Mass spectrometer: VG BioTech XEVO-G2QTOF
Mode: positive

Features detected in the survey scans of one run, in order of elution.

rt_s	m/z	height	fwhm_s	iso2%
503	186.977	1.3e2	2	-
503	354.271	2.3e2	3	-
503	169.085	1.6e2	5	-
503	488.303	1.5e2	2	-
504	295.225	1.7e2	2	-
504	225.191	1.7e2	2	-
504	516.327	1.7e2	2	-
504	223.986	1.6e2	6	-
504	111.521	3.9e2	2	-
504	449.236	1.8e2	4	-
504	367.139	1.5e2	2	-
504	659.357	1.4e2	2	-
504	111.519	2.8e2	5	-
504	190.954	1.4e2	2	-
505	514.311	1.2e2	2	-
505	176.097	1.2e2	1	-
505	224.164	4.1e2	5	-
505	224.161	3.4e2	4	-
505	130.049	1.9e2	3	-
505	367.155	1.6e2	3	-
505	283.168	1.6e2	4	-
505	449.226	1.6e2	3	-
505	265.158	1.6e2	3	-
506	281.245	4.2e2	2	-
506	211.167	1.2e2	5	-
506	147.928	1.2e2	2	-
506	141.981	1.4e2	3	-
506	149.928	1.2e2	4	-
506	158.961	3.6e2	7	-
506	190.957	2.0e2	2	-
508	186.982	3.0e2	4	-
508	295.224	1.4e2	3	-
508	195.173	1.6e2	2	-
508	211.164	1.4e2	1	-
508	417.242	6.2e2	2	-
508	142.123	2.1e2	4	-
508	436.256	2.0e2	3	-
508	128.107	1.6e2	3	-
508	186.957	1.5e2	3	-
508	165.986	1.2e2	3	-
508	498.326	4.3e2	3	-
508	190.961	1.4e2	1	-
509	139.987	3.7e2	4	-
509	491.213	3.4e2	1	-
509	281.255	1.3e2	2	-
509	498.318	4.7e2	6	-
509	465.174	1.3e2	1	-
509	435.247	3.6e2	5	-
509	476.281	2.5e2	2	-
509	451.155	1.7e2	4	-
509	158.006	1.4e2	1	-
509	182.965	1.2e2	4	-
509	112.518	2.6e2	1	-
509	163.039	2.4e2	1	-
509	213.146	2.3e2	3	-
509	279.233	3.8e2	13	-
509	240.160	1.2e2	1	-
510	113.017	2.6e2	2	-
510	169.084	1.9e2	2	-
510	181.125	1.9e2	4	-
510	213.152	1.7e2	2	-
510	227.202	1.6e2	2	-
510	465.185	1.5e2	3	-
510	141.983	2.1e2	4	-
510	223.986	1.8e2	9	-
510	113.102	1.5e2	1	-
510	297.251	1.4e2	2	-
510	114.015	1.2e2	1	-
511	452.246	1.4e2	1	-
511	491.215	1.9e2	3	-
511	470.290	1.6e2	4	-
511	112.515	1.2e2	3	-
511	451.249	2.6e2	4	-
511	190.957	2.1e2	2	-
511	417.233	1.5e2	2	-
511	90.501	1.3e2	2	-
512	113.102	1.2e2	2	-
512	182.962	1.2e2	3	-
512	464.672	1.2e2	3	-
512	267.178	2.6e2	2	-
512	498.327	2.2e2	2	-
512	181.119	2.0e2	5	-
512	564.410	1.7e2	2	-
512	519.332	2.6e2	3	-
512	153.126	1.8e2	3	-
512	437.279	1.3e2	2	-
512	169.976	1.7e2	3	-
512	139.985	1.6e2	3	-
513	518.316	6.1e2	3	-
513	186.956	1.4e2	9	-
513	148.058	1.3e2	3	-
513	109.520	1.2e2	3	-
513	564.402	1.7e2	3	-
513	121.066	1.4e2	3	-
513	90.506	4.3e2	2	-
513	165.982	1.6e2	1	-
513	102.032	1.5e2	1	-
513	188.960	1.5e2	1	-
513	251.195	1.2e2	2	-
514	267.172	2.0e2	2	-
